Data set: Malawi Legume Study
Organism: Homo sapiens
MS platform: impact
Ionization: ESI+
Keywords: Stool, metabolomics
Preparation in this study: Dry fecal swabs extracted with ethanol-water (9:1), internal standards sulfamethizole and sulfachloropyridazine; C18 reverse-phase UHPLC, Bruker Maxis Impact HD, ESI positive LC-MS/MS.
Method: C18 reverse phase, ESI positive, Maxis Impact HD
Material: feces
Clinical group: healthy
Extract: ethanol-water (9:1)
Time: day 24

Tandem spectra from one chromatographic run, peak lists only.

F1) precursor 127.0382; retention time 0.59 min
79.982:10 84.958:75 97.029:11 98.988:6 102.967:11 112.965:9 127.037:100

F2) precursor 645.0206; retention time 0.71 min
163.061:55 164.917:55 252.032:53 260.053:57 269.856:62 298.726:85 323.923:90 328.953:53 411.945:55 422.508:100 422.983:60 427.712:57 440.985:55 445.969:57 449.904:70 453.030:57 462.776:82 467.566:75 468.250:75 486.564:60 491.230:50 494.993:78 507.711:70 518.797:67 520.900:60 549.889:53 593.425:55 602.063:73

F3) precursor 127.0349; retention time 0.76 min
81.010:9 84.960:100 85.960:7 99.079:7 100.018:7 102.958:7 109.028:7 117.957:6 120.982:12

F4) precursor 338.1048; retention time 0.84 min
139.112:22 140.070:31 144.956:22 171.004:17 192.906:18 205.018:21 225.155:25 228.096:19 239.068:29 244.917:25 246.069:19 252.951:43 253.971:30 263.000:19 268.072:16 277.945:16 282.007:21 283.165:20 287.072:18 300.833:16 309.051:28 314.800:16 320.914:17 326.860:28 333.177:23 338.108:100

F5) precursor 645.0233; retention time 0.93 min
161.010:22 314.875:20 315.993:33 334.101:28 337.204:20 347.033:29 352.985:23 364.836:32 370.924:29 384.992:20 396.319:36 406.903:20 407.408:19 440.764:33 442.358:31 462.540:27 479.160:18 491.492:19 493.367:23 500.419:30 507.854:31 517.836:23 566.935:23 581.482:24 583.031:19 615.812:20 641.494:33 645.018:100

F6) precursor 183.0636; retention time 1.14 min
97.967:10 98.969:6 99.929:11 113.959:7 117.977:11 123.044:31 131.979:11 137.015:6 137.062:61 138.063:8 139.073:6 141.958:26 153.057:8 158.961:12 159.128:6 159.970:59 165.055:100 166.055:12 180.018:8

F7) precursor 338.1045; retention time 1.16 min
90.056:43 135.997:43 190.044:39 198.896:31 238.872:33 239.027:43 240.059:31 243.987:37 250.944:41 262.155:44 262.897:39 299.017:41 304.083:100 311.368:44 313.852:44 321.972:61 324.129:39 328.935:37 330.210:30 331.102:43 331.214:74 332.853:43 336.180:54

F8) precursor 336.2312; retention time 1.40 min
109.097:14 128.062:13 135.011:13 140.068:12 206.120:41 221.944:17 261.188:10 276.810:15 288.230:16 290.906:13 297.875:10 298.998:19 303.096:14 308.934:22 309.910:10 314.948:19 319.126:15 319.233:16 324.993:15 327.183:19 331.210:9 336.233:100

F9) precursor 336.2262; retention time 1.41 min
106.040:27 119.049:24 175.076:19 206.110:100 207.864:23 223.963:30 228.996:24 237.022:34 249.057:19 256.963:19 271.011:28 280.927:18 289.034:23 291.121:24 294.881:26 295.190:20 300.022:27 303.068:25 313.204:26

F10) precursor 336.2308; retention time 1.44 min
74.973:43 115.094:49 169.920:43 171.149:29 176.934:32 195.031:34 200.984:43 205.135:43 206.118:94 214.903:34 255.945:60 259.043:38 283.919:32 293.172:28 302.903:35 302.970:25 306.303:38 306.784:42 316.052:52 319.085:34 326.914:25 331.204:95 336.236:100

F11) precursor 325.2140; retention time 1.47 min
116.109:9 137.061:21 156.129:7 163.026:5 166.088:6 195.122:6 235.233:5 236.130:24 237.134:6 237.969:8 241.029:5 251.881:7 252.999:5 256.981:8 257.031:16 288.950:6 292.019:8 294.751:9 303.182:8 303.293:6 304.075:6 305.159:6 306.013:8 308.193:8 319.141:5 322.210:6 323.152:7 325.212:100

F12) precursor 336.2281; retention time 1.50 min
111.112:18 152.889:23 163.010:27 181.089:14 190.046:25 202.026:23 206.064:22 206.117:100 207.120:32 210.043:17 212.982:14 236.048:31 238.044:16 247.088:14 253.961:15 254.879:14 260.020:17 267.039:15 282.033:46 283.019:13 295.194:15 302.119:23 310.021:18 316.017:21 318.220:21 331.220:35 333.008:13 336.232:90

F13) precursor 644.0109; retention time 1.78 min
147.065:8 150.055:7 164.961:6 230.956:7 282.914:6 320.959:7 322.909:9 339.231:7 342.947:6 354.900:6 357.224:6 372.348:7 444.792:6 445.689:8 449.749:9 480.169:6 487.307:6 510.532:7 510.923:10 517.827:7 535.979:6 536.301:11 551.062:9 565.040:9 583.008:7 587.015:9 622.022:6 644.006:100

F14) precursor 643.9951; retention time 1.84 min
83.018:45 127.006:36 159.108:34 207.063:63 217.004:45 250.820:55 254.115:34 321.035:68 332.860:66 355.079:55 421.133:41 435.832:39 448.056:52 468.461:45 478.055:55 479.570:89 496.535:45 545.026:59 556.172:46 568.860:46 574.553:38 575.170:36 587.952:38 601.965:52 622.029:100 623.038:45 630.938:39 634.067:57

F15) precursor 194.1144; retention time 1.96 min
91.056:24 119.084:28 126.044:20 135.043:100 136.007:22 136.051:43 145.069:31 151.087:27 152.943:18 165.948:40 169.966:30 170.070:34 170.974:54 171.028:24 174.041:33 177.019:18 184.048:32

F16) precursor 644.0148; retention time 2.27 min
181.011:11 194.914:8 282.930:8 286.919:7 312.880:15 339.206:8 344.254:8 345.080:7 373.960:7 384.908:10 393.966:7 397.033:15 426.405:7 433.787:7 464.004:10 497.325:8 501.544:11 506.970:11 550.220:11 567.523:10 581.010:8 602.039:12 612.725:9 635.545:10 640.998:15 641.229:9 642.504:11 644.010:100

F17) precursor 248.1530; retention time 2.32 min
91.055:9 112.115:23 115.105:6 119.049:12 123.043:5 131.051:8 135.044:6 140.989:10 154.010:7 155.119:45 157.043:6 157.069:6 179.089:5 181.065:6 203.233:8 210.067:8 211.075:6 212.173:7 220.900:5 225.092:100 226.097:9 226.131:6 227.154:6 229.164:7 229.204:35 230.208:5 234.816:5 248.154:61

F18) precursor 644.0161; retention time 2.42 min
221.995:56 241.086:55 333.828:49 335.892:58 350.823:47 368.958:47 416.155:55 453.480:65 472.208:62 473.835:60 482.131:95 489.571:56 499.730:98 508.463:100 511.052:56 512.964:51 521.403:51 527.029:67 553.444:78 554.648:60 564.302:75 574.464:51 579.008:51 601.973:62 602.021:60 622.036:55 641.031:58 641.244:53

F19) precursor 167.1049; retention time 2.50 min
84.959:100 85.961:4 102.971:4 107.053:5 120.982:14 122.980:4 124.083:7 125.067:4 125.984:42 130.996:3 138.989:3 140.108:3 143.995:49 144.954:4 146.041:4 148.936:4 162.009:24 167.105:90

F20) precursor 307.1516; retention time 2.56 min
105.030:5 121.060:7 123.081:8 149.014:7 158.006:7 220.903:5 229.962:6 243.027:7 244.029:6 246.093:14 250.063:9 264.069:4 267.091:6 290.886:6 305.158:10 305.245:9 307.156:100

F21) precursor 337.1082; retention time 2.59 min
137.075:7 141.103:6 168.068:5 180.982:7 182.082:7 194.953:5 199.103:5 209.100:6 213.970:5 217.069:8 217.161:8 235.143:5 237.024:5 246.986:5 251.249:8 268.992:6 270.892:5 273.918:7 287.071:8 294.035:6 304.941:5 310.917:5 322.663:9 326.192:7 328.046:7 331.203:6 333.762:5 337.105:100

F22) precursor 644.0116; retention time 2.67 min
153.051:7 198.077:6 238.825:8 247.932:7 262.003:7 292.098:6 304.970:6 306.896:10 326.832:9 337.115:10 340.143:8 370.194:12 370.943:8 405.061:9 412.268:8 488.978:11 492.319:6 496.842:7 497.573:9 503.981:7 540.013:7 550.608:13 556.072:6 589.903:8 598.953:10 606.133:8 622.088:7 644.006:100

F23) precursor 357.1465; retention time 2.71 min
116.071:12 152.113:6 180.091:6 181.085:6 195.108:6 201.004:5 212.989:6 224.920:6 236.946:6 257.083:6 268.077:7 278.970:7 281.060:5 297.899:6 299.964:9 304.186:5 309.911:9 309.967:6 314.204:7 325.935:9 328.129:7 329.045:8 330.399:5 334.929:6 337.210:14 348.733:9 355.283:12 357.148:100

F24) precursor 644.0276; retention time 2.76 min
174.016:77 177.008:52 207.065:58 229.115:58 284.091:54 328.005:54 330.013:69 331.933:75 347.815:54 373.004:52 400.792:58 444.048:69 463.102:54 465.560:52 467.738:52 476.168:60 523.018:56 525.757:65 529.878:62 533.490:60 550.220:100 564.640:65 598.946:56 599.648:58 600.953:58 602.019:71 605.629:56 622.040:94

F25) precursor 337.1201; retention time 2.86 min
86.094:54 129.981:74 162.918:57 165.074:49 201.063:89 228.903:100 230.949:74 231.067:60 232.934:60 240.986:60 242.090:63 254.015:71 264.184:51 292.230:69 305.053:80 308.899:46 309.056:60 319.188:77 328.665:89 329.207:60 334.130:60 334.940:86

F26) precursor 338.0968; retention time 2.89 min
125.141:26 145.027:26 149.013:32 156.037:51 164.079:50 171.065:24 182.086:100 183.065:20 194.969:29 204.974:20 229.001:27 229.058:32 230.839:29 241.131:20 245.021:43 249.017:24 263.946:21 277.009:41 290.181:39 293.063:23 301.055:35 312.903:24 320.162:33 329.692:21 332.939:32 333.215:32 335.216:24

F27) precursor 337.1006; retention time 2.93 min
136.070:4 161.980:5 165.073:4 182.076:12 183.084:5 198.140:6 199.974:6 203.056:7 209.139:4 213.028:5 229.077:5 232.114:5 237.108:4 243.143:4 256.133:5 258.237:6 269.152:5 271.145:4 278.970:5 283.109:8 292.950:6 295.985:5 324.028:6 330.882:6 331.205:4 332.914:5 335.220:4 337.105:100

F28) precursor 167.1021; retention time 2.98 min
79.054:4 84.960:100 102.977:11 120.980:4 125.986:7 127.056:5 143.996:38 144.984:3 162.010:16 167.105:7

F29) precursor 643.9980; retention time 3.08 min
168.976:68 209.116:48 212.018:52 273.022:56 285.981:54 302.910:56 322.667:54 322.872:52 386.957:54 402.894:46 411.834:50 438.239:48 475.489:50 491.078:46 496.571:78 497.184:58 526.034:48 528.691:64 532.087:50 537.253:52 554.639:100 557.970:60 579.895:50 583.244:48 590.066:64 607.533:76 614.904:50 635.606:56

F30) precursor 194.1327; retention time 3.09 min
133.103:30 135.019:30 135.043:100 136.056:93 145.051:30 161.037:61 168.925:24 176.978:39 183.078:41 190.971:35

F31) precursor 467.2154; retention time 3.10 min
110.056:7 128.896:7 133.025:7 236.948:7 238.971:7 257.979:10 266.049:7 273.828:7 282.975:9 302.181:7 324.108:9 331.205:9 334.904:7 355.225:9 379.107:8 396.137:7 406.309:8 413.334:9 417.029:10 422.481:9 423.067:10 423.436:7 428.132:10 442.973:7 462.998:19 465.125:7 465.220:7 467.209:100

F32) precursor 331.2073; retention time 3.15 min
107.048:8 137.076:12 144.991:7 149.057:20 150.045:8 158.916:7 161.132:7 179.056:7 180.105:6 187.956:10 223.913:7 228.115:7 237.134:10 259.100:7 269.128:5 285.857:8 288.947:8 308.053:7 310.073:13 310.145:10 313.178:5 317.136:7 318.354:6 320.959:7 324.075:7 329.189:16 331.210:100

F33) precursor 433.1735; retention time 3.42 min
142.071:44 159.086:52 166.066:60 180.097:69 199.043:50 210.121:52 217.100:48 243.935:48 280.098:60 282.064:81 296.284:42 341.014:54 341.945:62 356.224:69 366.421:100 370.171:60 370.201:44 371.962:73 376.831:56 378.757:73 385.891:100 387.117:69 403.210:58 409.179:50 410.934:52 415.189:44 416.111:67 422.931:44

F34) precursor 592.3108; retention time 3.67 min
136.075:1 164.071:3 165.075:1 211.122:4 224.133:1 225.139:1 269.128:1 283.143:2 284.151:2 343.106:2 343.166:100 344.169:21 345.169:3 466.234:4 467.239:4 468.243:1 589.306:3 590.309:1

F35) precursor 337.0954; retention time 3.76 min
118.001:26 136.076:17 156.076:15 193.066:18 213.103:15 226.111:18 268.083:18 269.063:22 271.904:13 281.902:14 284.087:16 287.081:17 287.902:26 291.110:24 298.917:15 301.098:13 303.075:16 312.982:26 320.079:20 324.143:100 325.088:17 327.790:14 328.146:17 331.035:17 331.214:20 332.882:15

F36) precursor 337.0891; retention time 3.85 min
97.989:33 107.080:41 124.080:69 155.017:36 207.045:53 219.179:33 275.057:33 288.997:40 292.032:45 294.893:31 295.184:33 296.195:29 305.024:34 306.966:33 309.176:48 310.001:64 310.907:31 317.191:50 324.143:100 331.202:41 335.156:55

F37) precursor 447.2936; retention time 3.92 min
143.072:7 161.029:6 177.056:7 193.037:6 201.065:7 210.951:9 211.984:8 224.214:6 246.135:6 283.932:8 291.209:6 299.881:7 310.917:8 344.834:7 348.873:10 350.974:6 360.436:9 375.085:6 376.062:8 386.378:8 387.172:6 395.189:6 398.418:9 408.685:9 436.674:7 445.215:10 445.673:7 447.300:100

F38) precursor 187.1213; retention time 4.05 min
84.959:11 98.989:6 118.944:12 119.979:13 126.052:7 129.045:5 140.997:9 141.051:10 142.068:9 145.069:7 145.101:8 145.952:6 163.004:8 163.110:7 163.959:6 164.105:6 170.013:7 174.017:10 177.013:6 181.014:18 181.101:8 181.119:11 181.950:11 184.011:5 187.123:100

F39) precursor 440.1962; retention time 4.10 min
81.069:6 117.035:7 145.030:17 149.059:8 175.036:6 177.054:100 178.055:8 187.018:6 211.855:9 214.085:6 235.019:7 265.157:10 281.100:8 282.092:8 293.093:7 294.241:6 308.062:7 325.064:7 325.107:6 347.066:6 348.986:6 353.228:7 376.192:7 389.147:6 390.080:6 400.780:6 402.288:7 415.020:7

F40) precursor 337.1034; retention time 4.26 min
125.023:7 133.078:7 149.134:7 153.989:9 177.986:11 224.944:7 226.917:6 227.980:7 248.236:6 250.943:5 251.130:5 262.151:6 270.920:7 270.972:5 274.074:5 276.187:8 278.163:9 282.136:7 292.957:5 298.139:8 308.048:7 313.047:5 321.997:6 324.052:8 324.263:7 328.101:7 331.185:9 337.103:100

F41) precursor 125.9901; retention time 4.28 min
84.960:100 85.962:6 102.948:6 102.970:15 103.023:6 116.967:7 120.983:8 125.988:11

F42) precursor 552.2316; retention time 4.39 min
172.949:12 251.110:10 267.094:12 308.885:9 310.915:10 316.213:11 334.047:11 339.963:12 345.073:10 361.863:9 375.940:10 395.227:36 396.224:15 413.234:35 414.240:21 431.249:26 445.270:10 449.200:9 460.677:12 469.848:11 484.954:14 493.195:10 494.192:22 494.577:11 511.205:16 529.214:100 529.303:12 530.217:23

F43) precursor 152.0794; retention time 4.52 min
74.931:19 108.037:16 111.082:21 117.047:15 126.932:18 129.019:20 129.062:100 133.058:53 135.000:18 138.022:28 138.064:35 150.013:23 150.080:47 152.079:24

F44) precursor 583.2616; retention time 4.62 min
147.039:17 162.919:9 179.074:7 200.124:10 204.088:9 209.100:8 238.113:7 242.112:6 251.124:8 270.123:6 271.117:6 271.174:6 283.109:7 297.125:63 298.074:7 298.114:15 330.152:8 359.125:6 437.397:7 449.197:10 488.195:11 497.701:7 526.018:8 540.031:8 544.457:6 561.499:9 569.763:6 583.258:100

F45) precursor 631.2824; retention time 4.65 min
187.825:9 195.076:13 209.941:9 230.999:8 240.052:10 330.113:16 347.132:45 348.131:23 365.143:38 366.146:19 377.150:11 416.940:9 435.667:9 453.860:12 454.194:8 492.875:10 501.957:9 506.202:9 507.192:10 508.178:10 509.216:14 546.120:10 551.409:9 562.268:11 600.642:9 620.570:10 629.261:13 631.281:100

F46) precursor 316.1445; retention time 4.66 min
124.074:23 138.088:5 146.002:6 149.058:15 150.064:24 165.043:6 175.011:5 178.057:12 180.101:100 181.100:6 196.066:12 204.038:9 210.053:5 222.050:8 223.045:6 224.063:8 230.141:7 230.900:5 231.045:7 237.160:5 240.053:29 258.066:6 279.226:8 282.002:7 303.167:40 304.168:6 306.127:7 314.230:6

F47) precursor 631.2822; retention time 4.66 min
176.938:7 177.099:7 180.104:10 185.984:8 222.040:13 240.053:10 254.067:11 303.168:8 329.126:10 347.070:8 347.131:53 348.127:11 359.124:9 365.139:53 366.138:7 367.156:8 377.140:14 383.127:22 389.154:8 453.027:7 464.233:7 466.207:7 506.202:12 508.214:22 509.168:7 509.221:8 597.644:8 631.284:100

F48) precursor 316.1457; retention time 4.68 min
109.095:7 111.135:7 120.080:5 120.162:5 124.075:21 137.060:8 138.093:7 149.057:16 158.960:6 165.053:18 166.085:8 177.031:5 180.102:100 181.109:15 193.055:7 196.068:8 201.074:8 204.034:8 222.044:20 240.054:20 241.054:7 244.048:7 258.018:6 258.066:15 265.121:6 303.171:30 304.175:17 316.149:9

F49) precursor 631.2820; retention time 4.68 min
103.985:6 180.099:8 222.044:10 225.066:6 236.059:8 242.930:8 254.070:12 272.080:13 287.056:6 303.167:10 329.116:10 330.120:7 341.119:10 345.100:7 347.127:34 348.132:17 359.125:16 365.138:47 366.153:10 400.128:8 401.153:13 506.192:17 508.212:7 509.218:12 531.128:7 567.155:6 629.255:11 631.284:100

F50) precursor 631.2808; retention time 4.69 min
176.079:10 204.037:13 236.063:17 242.949:11 258.069:14 274.091:9 291.001:9 301.017:9 303.167:12 325.951:9 329.124:19 347.130:52 348.138:14 359.134:15 365.143:49 388.158:12 394.952:9 400.125:21 401.128:11 423.002:9 452.182:12 503.690:11 506.193:14 508.216:22 516.283:11 556.011:10 560.079:12 631.278:100

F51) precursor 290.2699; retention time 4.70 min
106.063:5 109.099:7 111.082:7 117.995:6 142.068:6 158.913:5 161.047:5 166.087:15 167.046:7 172.867:5 190.097:4 194.065:5 200.861:5 200.942:7 201.096:4 202.001:6 202.066:6 212.053:4 230.973:4 237.911:5 242.252:24 264.167:8 273.951:8 275.021:4 290.274:100
